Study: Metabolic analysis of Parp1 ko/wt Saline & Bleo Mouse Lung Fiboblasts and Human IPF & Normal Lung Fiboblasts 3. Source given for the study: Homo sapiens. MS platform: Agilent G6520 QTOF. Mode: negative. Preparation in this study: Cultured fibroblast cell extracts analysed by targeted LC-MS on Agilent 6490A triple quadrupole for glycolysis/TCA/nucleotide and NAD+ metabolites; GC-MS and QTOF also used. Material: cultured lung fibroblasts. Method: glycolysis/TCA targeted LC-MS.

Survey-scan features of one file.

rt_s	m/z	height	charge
115	248.041	1.3e3	-
115	345.089	1.1e3	-
115	197.808	1.0e3	-
116	195.811	9.2e2	-
116	316.058	7.0e2	-
117	461.231	1.7e3	-
117	156.990	1.0e3	-
118	845.585	6.8e2	-
119	487.289	9.1e2	-
119	767.519	8.7e2	-
120	516.318	9.8e2	-
120	271.087	6.5e2	-
121	830.577	1.4e3	-
121	671.266	1.2e3	-
121	391.258	9.1e2	-
121	365.244	8.5e2	-
121	279.235	6.5e2	-
121	449.170	6.5e2	-
121	645.129	6.2e2	-
121	719.151	6.1e2	-
121	528.287	5.9e2	-
122	793.560	1.4e3	-
122	1176.235	1.3e3	1
122	780.560	1.3e3	-
122	530.300	1.1e3	-
122	814.532	9.2e2	-
122	377.277	9.0e2	-
122	754.545	7.0e2	-
122	581.360	7.0e2	-
123	462.288	1.3e3	-
123	825.572	6.8e2	-
123	167.039	6.5e2	-
123	440.302	5.9e2	-
124	542.340	1.5e3	-
124	550.520	1.5e3	-
124	556.320	1.4e3	-
124	390.291	7.9e2	-
124	848.589	7.2e2	-
124	582.508	6.5e2	-
124	538.343	6.2e2	-
124	558.463	6.2e2	-
124	673.494	6.1e2	-
125	594.508	1.4e3	1
125	625.499	1.3e3	-
125	464.303	1.0e3	-
125	447.194	1.0e3	-
125	700.548	9.2e2	-
125	193.057	9.0e2	-
125	171.100	8.1e2	-
125	725.526	7.0e2	-
125	832.604	6.1e2	-
125	740.529	5.8e2	-
126	701.536	1.6e3	1
126	675.514	1.2e3	-
126	818.308	1.1e3	1
126	576.489	8.3e2	-
126	661.503	7.5e2	-
126	142.021	6.0e2	-
126	673.503	5.9e2	-
127	580.358	1.6e3	-
127	582.371	1.3e3	-
127	806.592	1.2e3	-
127	625.505	1.0e3	-
127	654.549	1.0e3	-
127	428.870	9.5e2	-
127	651.515	9.1e2	-
127	261.057	8.5e2	-
127	681.560	8.4e2	-
127	555.347	7.8e2	-
127	663.505	7.6e2	-
127	473.347	5.9e2	-
128	876.607	1.2e3	-
128	711.554	1.2e3	1
128	595.509	8.9e2	-
128	558.331	6.4e2	-
128	487.297	6.3e2	-
129	405.193	1.5e3	-
129	367.215	1.5e3	1
129	462.292	1.4e3	-
129	453.292	1.2e3	-
129	713.569	1.1e3	1
129	225.026	1.0e3	-
129	167.036	8.3e2	-
129	577.342	7.4e2	-
129	781.569	7.3e2	-
129	715.580	6.7e2	-
129	543.342	6.4e2	-
129	532.299	6.2e2	-
129	492.046	6.1e2	-
129	476.361	6.0e2	-
129	727.545	6.0e2	-
129	676.518	5.9e2	-
130	653.534	1.3e3	-
130	843.570	1.3e3	-
130	416.301	9.7e2	-
130	375.306	9.2e2	-
130	705.607	9.1e2	-
130	388.280	8.3e2	-
130	892.603	8.2e2	-
130	477.372	8.0e2	-
